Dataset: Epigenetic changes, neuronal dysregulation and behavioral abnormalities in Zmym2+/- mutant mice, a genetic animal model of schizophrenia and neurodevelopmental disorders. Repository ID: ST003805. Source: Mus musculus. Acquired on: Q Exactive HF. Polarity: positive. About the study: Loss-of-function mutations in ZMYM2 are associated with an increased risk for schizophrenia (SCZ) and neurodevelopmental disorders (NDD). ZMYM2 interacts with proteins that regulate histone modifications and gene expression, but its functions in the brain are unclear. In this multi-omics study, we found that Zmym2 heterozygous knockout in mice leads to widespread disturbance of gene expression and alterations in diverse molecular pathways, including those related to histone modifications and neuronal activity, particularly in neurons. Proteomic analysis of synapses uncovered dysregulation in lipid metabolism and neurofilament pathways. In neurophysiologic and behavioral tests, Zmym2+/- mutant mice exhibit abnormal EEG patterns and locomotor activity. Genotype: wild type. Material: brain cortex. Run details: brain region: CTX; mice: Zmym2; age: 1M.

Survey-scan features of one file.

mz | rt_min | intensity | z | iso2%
538.012 | 11.48 | 3.0e5 | 3 | -
125.987 | 11.49 | 1.2e6 | - | -
104.071 | 11.49 | 3.0e5 | - | -
167.013 | 11.49 | 7.0e5 | - | -
537.677 | 11.50 | 4.1e5 | 1 | -
74.097 | 11.51 | 1.0e6 | - | -
147.169 | 11.51 | 8.6e5 | - | -
84.960 | 11.51 | 3.0e5 | - | -
114.067 | 11.52 | 8.7e5 | - | -
129.139 | 11.52 | 5.3e5 | - | -
74.097 | 11.52 | 1.1e6 | - | -
216.086 | 11.52 | 5.2e5 | - | -
196.170 | 11.53 | 1.0e6 | - | -
124.087 | 11.53 | 7.8e5 | - | -
231.116 | 11.53 | 6.2e5 | - | -
84.960 | 11.53 | 3.1e5 | - | -
74.097 | 11.54 | 1.1e6 | - | -
196.170 | 11.54 | 1.1e6 | - | -
114.067 | 11.54 | 9.6e5 | - | -
167.013 | 11.54 | 7.3e5 | - | -
125.987 | 11.55 | 1.3e6 | - | -
141.001 | 11.55 | 2.7e5 | - | -
100.076 | 11.55 | 2.2e6 | - | -
198.186 | 11.56 | 1.8e6 | - | -
196.170 | 11.56 | 1.1e6 | - | -
118.087 | 11.56 | 9.5e5 | - | -
167.013 | 11.56 | 7.0e5 | - | -
129.139 | 11.56 | 5.0e5 | - | -
216.086 | 11.56 | 5.3e5 | - | -
190.163 | 11.57 | 1.3e6 | 1 | -
74.097 | 11.58 | 1.1e6 | - | -
124.087 | 11.58 | 7.6e5 | - | -
167.013 | 11.58 | 7.2e5 | - | -
158.027 | 11.58 | 5.8e5 | - | -
198.186 | 11.58 | 1.9e6 | - | -
84.960 | 11.58 | 3.4e5 | - | -
74.097 | 11.59 | 1.1e6 | - | -
196.170 | 11.59 | 1.1e6 | - | -
114.067 | 11.59 | 1.0e6 | - | -
104.071 | 11.59 | 2.9e5 | - | -
167.013 | 11.59 | 7.5e5 | - | -
125.987 | 11.60 | 1.3e6 | - | -
124.087 | 11.60 | 7.1e5 | - | -
216.086 | 11.62 | 5.6e5 | - | -
158.027 | 11.62 | 5.6e5 | - | -
100.076 | 11.63 | 2.2e6 | 1 | -
74.097 | 11.63 | 1.1e6 | - | -
124.087 | 11.63 | 7.4e5 | - | -
104.071 | 11.63 | 2.8e5 | - | -
84.960 | 11.64 | 3.2e5 | - | -
114.067 | 11.65 | 7.9e5 | - | -
125.987 | 11.65 | 1.2e6 | - | -
231.116 | 11.65 | 6.3e5 | - | -
129.139 | 11.65 | 5.3e5 | - | -
74.097 | 11.66 | 1.1e6 | - | -
114.067 | 11.66 | 9.1e5 | - | -
125.987 | 11.66 | 1.2e6 | - | -
124.087 | 11.66 | 7.7e5 | - | -
167.013 | 11.66 | 7.3e5 | - | -
158.027 | 11.66 | 5.5e5 | - | -
132.077 | 11.66 | 5.0e5 | - | -
118.087 | 11.68 | 9.7e5 | - | -
100.076 | 11.68 | 2.1e6 | - | -
124.087 | 11.68 | 7.3e5 | - | -
118.065 | 11.69 | 3.2e5 | - | -
123.056 | 11.69 | 3.1e5 | - | -
100.076 | 11.70 | 2.1e6 | - | -
124.087 | 11.72 | 6.8e5 | - | -
118.087 | 11.72 | 9.8e5 | - | -
216.086 | 11.72 | 5.5e5 | - | -
141.001 | 11.72 | 2.8e5 | - | -
158.027 | 11.73 | 5.5e5 | - | -
114.067 | 11.73 | 9.9e5 | - | -
132.077 | 11.73 | 5.0e5 | - | -
100.076 | 11.74 | 2.2e6 | - | -
196.170 | 11.74 | 1.1e6 | - | -
167.013 | 11.74 | 6.4e5 | - | -
129.139 | 11.74 | 5.3e5 | 1 | -
125.987 | 11.74 | 1.2e6 | - | -
74.097 | 11.75 | 1.1e6 | - | -
123.056 | 11.75 | 3.0e5 | - | -
141.001 | 11.75 | 2.7e5 | - | -
196.170 | 11.76 | 9.8e5 | - | -
118.065 | 11.76 | 2.7e5 | - | -
158.027 | 11.76 | 5.8e5 | - | -
74.097 | 11.76 | 1.0e6 | - | -
114.067 | 11.76 | 9.2e5 | - | -
198.186 | 11.77 | 1.8e6 | - | -
489.115 | 11.77 | 2.8e5 | 1 | -
167.013 | 11.77 | 6.4e5 | - | -
123.056 | 11.77 | 3.5e5 | - | -
552.353 | 11.77 | 3.0e5 | 3 | -
104.071 | 11.78 | 3.0e5 | - | -
141.001 | 11.79 | 2.7e5 | - | -
74.097 | 11.79 | 1.1e6 | - | -
124.087 | 11.80 | 6.8e5 | - | -
114.067 | 11.81 | 1.0e6 | - | -
118.087 | 11.81 | 9.5e5 | - | -
104.071 | 11.81 | 2.8e5 | - | -
100.076 | 11.81 | 2.1e6 | - | -
167.013 | 11.82 | 6.4e5 | - | -
158.027 | 11.82 | 5.4e5 | - | -
84.960 | 11.82 | 2.9e5 | - | -
123.056 | 11.82 | 3.0e5 | - | -
74.097 | 11.83 | 1.0e6 | - | -
118.065 | 11.83 | 3.0e5 | - | -
100.076 | 11.84 | 2.1e6 | - | -
158.027 | 11.84 | 5.6e5 | - | -
132.077 | 11.84 | 4.4e5 | - | -
141.001 | 11.84 | 2.7e5 | - | -
118.087 | 11.85 | 9.2e5 | - | -
84.960 | 11.85 | 3.0e5 | - | -
74.097 | 11.86 | 1.1e6 | - | -
132.077 | 11.87 | 4.4e5 | - | -
118.087 | 11.87 | 9.5e5 | - | -
124.087 | 11.87 | 7.2e5 | - | -
167.013 | 11.87 | 6.7e5 | - | -
129.139 | 11.87 | 5.0e5 | - | -
100.076 | 11.88 | 2.1e6 | - | -
198.186 | 11.88 | 1.8e6 | - | -
196.170 | 11.88 | 1.0e6 | - | -
84.960 | 11.89 | 3.1e5 | - | -
100.076 | 11.89 | 2.1e6 | - | -
118.065 | 11.89 | 2.8e5 | - | -
114.067 | 11.90 | 7.8e5 | - | -
124.087 | 11.90 | 6.7e5 | - | -
158.027 | 11.91 | 5.7e5 | - | -
196.170 | 11.92 | 9.7e5 | - | -
231.116 | 11.92 | 6.2e5 | - | -
123.056 | 11.92 | 3.1e5 | - | -
118.087 | 11.93 | 9.3e5 | - | -
125.987 | 11.94 | 1.2e6 | - | -
114.067 | 11.94 | 9.7e5 | - | -
158.027 | 11.94 | 5.2e5 | - | -
184.074 | 11.94 | 5.5e5 | - | -
167.013 | 11.96 | 6.7e5 | - | -
84.960 | 11.96 | 3.1e5 | - | -
141.001 | 11.96 | 2.7e5 | - | -
100.076 | 11.97 | 2.1e6 | - | -
125.987 | 11.97 | 1.2e6 | - | -
124.087 | 11.97 | 7.0e5 | - | -
118.087 | 11.98 | 9.7e5 | - | -
123.056 | 11.98 | 3.1e5 | - | -
114.067 | 11.98 | 8.7e5 | - | -
141.001 | 11.99 | 2.7e5 | - | -
167.013 | 11.99 | 6.6e5 | - | -
185.077 | 12.01 | 2.7e5 | - | -
100.076 | 12.01 | 2.1e6 | - | -
158.027 | 12.01 | 5.7e5 | - | -
123.056 | 12.01 | 2.9e5 | - | -
125.987 | 12.01 | 1.2e6 | - | -
124.087 | 12.01 | 6.6e5 | - | -
216.086 | 12.01 | 5.6e5 | - | -
118.065 | 12.01 | 3.0e5 | - | -
100.076 | 12.02 | 2.1e6 | - | -
132.077 | 12.02 | 5.6e5 | - | -
158.027 | 12.04 | 5.5e5 | - | -
132.077 | 12.06 | 7.0e5 | - | -
189.160 | 12.06 | 3.4e5 | - | -
100.076 | 12.07 | 2.0e6 | - | -
167.013 | 12.08 | 6.8e5 | - | -
206.056 | 12.08 | 5.2e5 | - | -
124.087 | 12.08 | 6.3e5 | - | -
118.087 | 12.08 | 9.5e5 | - | -
189.160 | 12.09 | 3.6e5 | - | -
118.065 | 12.09 | 3.0e5 | - | -
125.987 | 12.10 | 1.1e6 | - | -
158.027 | 12.10 | 5.8e5 | - | -
118.087 | 12.10 | 9.4e5 | - | -
132.077 | 12.10 | 8.3e5 | - | -
141.001 | 12.11 | 3.0e5 | - | -
100.076 | 12.12 | 2.1e6 | - | -
198.186 | 12.12 | 1.8e6 | - | -
158.027 | 12.12 | 6.1e5 | - | -
206.056 | 12.12 | 9.3e5 | - | -
184.077 | 12.13 | 8.4e5 | - | -
124.087 | 12.13 | 6.4e5 | - | -
185.129 | 12.13 | 2.8e5 | 2 | -
125.987 | 12.14 | 1.2e6 | - | -
74.097 | 12.14 | 1.1e6 | - | -
123.056 | 12.14 | 3.3e5 | - | -
114.067 | 12.15 | 1.0e6 | - | -
124.087 | 12.15 | 6.1e5 | - | -
129.139 | 12.15 | 4.2e5 | - | -
100.076 | 12.15 | 2.1e6 | - | -
118.087 | 12.15 | 8.8e5 | - | -
100.076 | 12.16 | 2.1e6 | - | -
196.170 | 12.18 | 9.9e5 | - | -
141.001 | 12.19 | 2.6e5 | - | -
141.001 | 12.21 | 2.8e5 | - | -
114.067 | 12.21 | 1.1e6 | - | -
118.087 | 12.21 | 9.0e5 | - | -
132.077 | 12.21 | 7.6e5 | - | -
167.013 | 12.21 | 6.5e5 | - | -
129.139 | 12.21 | 4.4e5 | - | -
389.121 | 12.21 | 3.9e5 | - | -
100.076 | 12.22 | 2.1e6 | - | -
198.186 | 12.23 | 1.8e6 | - | -
132.077 | 12.23 | 8.1e5 | - | -
216.086 | 12.24 | 6.4e5 | - | -
196.170 | 12.24 | 1.0e6 | - | -
118.087 | 12.24 | 9.7e5 | - | -
222.029 | 12.24 | 3.9e5 | 1 | 9
100.076 | 12.25 | 2.1e6 | - | -
206.056 | 12.25 | 1.2e6 | - | -
132.077 | 12.25 | 8.5e5 | - | -
125.987 | 12.25 | 1.2e6 | - | -
167.013 | 12.25 | 7.1e5 | - | -
100.076 | 12.26 | 2.2e6 | - | -
124.087 | 12.26 | 6.3e5 | - | -
184.078 | 12.27 | 3.9e5 | - | -
158.027 | 12.28 | 6.2e5 | - | -
123.056 | 12.29 | 3.2e5 | - | -
118.087 | 12.29 | 9.8e5 | - | -
114.067 | 12.29 | 9.7e5 | - | -
124.087 | 12.29 | 6.8e5 | - | -
84.960 | 12.29 | 3.0e5 | - | -
74.097 | 12.31 | 1.1e6 | - | -
114.067 | 12.31 | 1.0e6 | - | -
167.013 | 12.31 | 6.5e5 | - | -
104.071 | 12.31 | 3.2e5 | - | -
125.987 | 12.32 | 1.1e6 | - | -
118.087 | 12.32 | 9.8e5 | - | -
124.087 | 12.33 | 6.1e5 | - | -
141.001 | 12.33 | 2.9e5 | - | -
125.987 | 12.34 | 1.2e6 | - | -
123.056 | 12.34 | 3.3e5 | - | -
196.170 | 12.35 | 1.0e6 | - | -
182.986 | 12.36 | 2.8e5 | - | -
184.069 | 12.37 | 2.9e5 | - | -
123.056 | 12.37 | 2.9e5 | - | -
167.013 | 12.38 | 6.3e5 | - | -
182.986 | 12.39 | 2.8e5 | - | -
124.087 | 12.39 | 6.2e5 | - | -
196.170 | 12.39 | 1.0e6 | - | -
118.087 | 12.39 | 9.0e5 | - | -
158.027 | 12.41 | 6.5e5 | - | -
74.097 | 12.41 | 1.1e6 | - | -
118.065 | 12.41 | 3.1e5 | - | -
118.087 | 12.42 | 9.2e5 | - | -
141.001 | 12.42 | 2.9e5 | - | -
129.139 | 12.42 | 3.4e5 | - | -
123.056 | 12.42 | 3.1e5 | - | -
132.077 | 12.43 | 6.7e5 | - | -
118.065 | 12.43 | 2.9e5 | - | -
124.087 | 12.43 | 6.2e5 | - | -
74.097 | 12.43 | 1.1e6 | - | -
158.027 | 12.43 | 5.8e5 | - | -
100.076 | 12.44 | 2.2e6 | - | -
198.186 | 12.44 | 1.8e6 | - | -
84.960 | 12.44 | 3.0e5 | - | -
114.067 | 12.44 | 1.0e6 | - | -
167.013 | 12.44 | 6.2e5 | - | -
132.077 | 12.44 | 6.2e5 | - | -
118.066 | 12.46 | 2.7e5 | - | -
206.056 | 12.47 | 5.4e5 | - | -
129.139 | 12.48 | 3.6e5 | - | -
182.986 | 12.48 | 3.1e5 | - | -
74.097 | 12.48 | 1.1e6 | - | -
125.987 | 12.48 | 1.1e6 | - | -
196.170 | 12.48 | 9.9e5 | - | -
124.087 | 12.48 | 6.0e5 | - | -
125.987 | 12.50 | 1.1e6 | - | -
158.027 | 12.50 | 6.3e5 | - | -
141.959 | 12.50 | 2.7e5 | - | -
100.076 | 12.50 | 2.1e6 | - | -
129.139 | 12.50 | 3.4e5 | - | -
118.065 | 12.51 | 2.7e5 | - | -
141.001 | 12.51 | 2.8e5 | - | -
124.087 | 12.54 | 5.6e5 | - | -
118.065 | 12.54 | 3.2e5 | - | -
158.027 | 12.55 | 5.9e5 | - | -
100.076 | 12.56 | 2.1e6 | - | -
118.087 | 12.56 | 9.6e5 | - | -
167.013 | 12.56 | 6.2e5 | - | -
132.077 | 12.56 | 5.2e5 | - | -
129.139 | 12.56 | 3.6e5 | - | -
114.067 | 12.56 | 1.1e6 | - | -
206.056 | 12.56 | 4.3e5 | - | -
123.056 | 12.57 | 3.0e5 | - | -
74.097 | 12.57 | 1.1e6 | - | -
100.076 | 12.57 | 1.9e6 | - | -
124.087 | 12.57 | 5.5e5 | - | -
167.013 | 12.58 | 5.9e5 | - | -
84.960 | 12.59 | 3.0e5 | - | -
74.097 | 12.59 | 1.1e6 | - | -
141.001 | 12.59 | 3.0e5 | - | -
114.067 | 12.60 | 1.0e6 | - | -
118.065 | 12.60 | 3.0e5 | - | -
141.959 | 12.60 | 3.0e5 | - | -
118.087 | 12.61 | 9.9e5 | - | -
124.087 | 12.61 | 6.1e5 | - | -
167.013 | 12.61 | 6.1e5 | - | -
129.139 | 12.61 | 3.5e5 | - | -
196.170 | 12.63 | 1.0e6 | - | -
231.116 | 12.63 | 7.2e5 | - | -
118.065 | 12.63 | 3.1e5 | - | -
100.076 | 12.63 | 2.2e6 | - | -
198.186 | 12.63 | 1.9e6 | - | -
74.097 | 12.63 | 1.1e6 | - | -
158.027 | 12.63 | 7.3e5 | - | -
216.086 | 12.63 | 6.8e5 | - | -
141.001 | 12.63 | 3.3e5 | - | -
141.959 | 12.63 | 3.2e5 | 1 | -
147.169 | 12.64 | 5.4e5 | - | -
123.056 | 12.64 | 3.2e5 | - | -
167.013 | 12.65 | 6.0e5 | - | -
158.027 | 12.65 | 5.7e5 | - | -
125.987 | 12.66 | 1.2e6 | - | -
114.067 | 12.66 | 9.3e5 | - | -
158.027 | 12.66 | 6.5e5 | - | -
124.087 | 12.66 | 6.2e5 | - | -
198.186 | 12.68 | 1.7e6 | 1 | -
196.170 | 12.68 | 9.9e5 | - | -
118.087 | 12.69 | 9.2e5 | - | -
167.013 | 12.69 | 5.8e5 | - | -
206.056 | 12.69 | 2.8e5 | - | -
100.076 | 12.69 | 2.2e6 | - | -
125.987 | 12.70 | 1.1e6 | - | -
182.986 | 12.70 | 3.6e5 | - | -
231.116 | 12.71 | 6.8e5 | - | -
216.086 | 12.71 | 6.0e5 | - | -
141.959 | 12.71 | 2.9e5 | 1 | -
141.001 | 12.71 | 3.0e5 | - | -
74.097 | 12.72 | 1.1e6 | - | -
185.077 | 12.72 | 5.0e5 | - | -
182.986 | 12.73 | 3.7e5 | 1 | -
198.186 | 12.73 | 1.8e6 | - | -
125.987 | 12.73 | 1.2e6 | - | -
124.087 | 12.73 | 5.8e5 | - | -
132.077 | 12.73 | 3.4e5 | - | -
123.056 | 12.73 | 3.0e5 | - | -
100.076 | 12.74 | 2.2e6 | - | -
196.170 | 12.74 | 9.9e5 | - | -
114.067 | 12.74 | 9.9e5 | - | -
167.013 | 12.74 | 5.9e5 | - | -
74.097 | 12.74 | 1.2e6 | - | -
182.985 | 12.74 | 3.9e5 | - | -
141.001 | 12.74 | 2.9e5 | - | -
124.087 | 12.75 | 5.7e5 | - | -
74.097 | 12.75 | 1.2e6 | - | -
114.067 | 12.75 | 8.2e5 | - | -
141.959 | 12.75 | 3.2e5 | - | -
158.027 | 12.76 | 5.9e5 | - | -
129.139 | 12.76 | 2.9e5 | - | -
141.959 | 12.77 | 3.3e5 | 1 | -
167.013 | 12.77 | 5.8e5 | - | -
196.170 | 12.78 | 1.0e6 | - | -
124.087 | 12.78 | 5.7e5 | - | -
118.087 | 12.78 | 9.5e5 | - | -
114.067 | 12.78 | 8.8e5 | - | -
125.987 | 12.78 | 1.1e6 | - | -
216.086 | 12.78 | 6.2e5 | - | -
132.077 | 12.78 | 3.5e5 | - | -
129.139 | 12.78 | 3.2e5 | - | -
84.960 | 12.78 | 3.2e5 | - | -
74.097 | 12.79 | 1.1e6 | - | -
158.027 | 12.79 | 6.4e5 | - | -
123.056 | 12.79 | 3.3e5 | - | -
129.139 | 12.80 | 2.7e5 | - | -
114.067 | 12.81 | 8.8e5 | - | -
100.076 | 12.81 | 2.1e6 | - | -
158.027 | 12.81 | 6.1e5 | - | -
198.186 | 12.82 | 1.8e6 | - | -
74.097 | 12.82 | 1.2e6 | - | -
124.087 | 12.82 | 5.7e5 | - | -
185.077 | 12.82 | 3.5e5 | - | -
129.139 | 12.82 | 3.0e5 | - | -
114.067 | 12.82 | 8.2e5 | - | -
141.001 | 12.83 | 3.0e5 | - | -
118.065 | 12.83 | 3.0e5 | - | -
114.067 | 12.85 | 8.1e5 | - | -
158.027 | 12.85 | 6.0e5 | - | -
141.001 | 12.85 | 3.2e5 | - | -
124.087 | 12.85 | 5.6e5 | - | -
74.097 | 12.87 | 1.1e6 | - | -
141.959 | 12.87 | 3.5e5 | - | -
132.077 | 12.87 | 2.6e5 | - | -
114.067 | 12.87 | 9.2e5 | - | -
182.985 | 12.87 | 3.9e5 | - | -
74.097 | 12.89 | 1.1e6 | - | -
167.013 | 12.89 | 5.8e5 | - | -
141.001 | 12.89 | 3.3e5 | - | -
100.076 | 12.89 | 1.9e6 | - | -
124.087 | 12.91 | 5.4e5 | - | -
182.985 | 12.91 | 3.8e5 | 1 | -
125.987 | 12.92 | 1.1e6 | - | -
167.013 | 12.92 | 5.5e5 | - | -
114.067 | 12.92 | 9.8e5 | - | -
118.087 | 12.92 | 9.4e5 | - | -
74.097 | 12.92 | 1.2e6 | - | -
100.076 | 12.93 | 2.1e6 | - | -
182.986 | 12.93 | 4.3e5 | - | -
141.959 | 12.93 | 3.7e5 | - | -
100.076 | 12.94 | 2.0e6 | - | -
231.116 | 12.94 | 7.0e5 | - | -
158.027 | 12.94 | 6.6e5 | - | -
124.087 | 12.95 | 5.6e5 | - | -
100.076 | 12.95 | 2.1e6 | - | -
198.186 | 12.95 | 1.8e6 | 1 | -
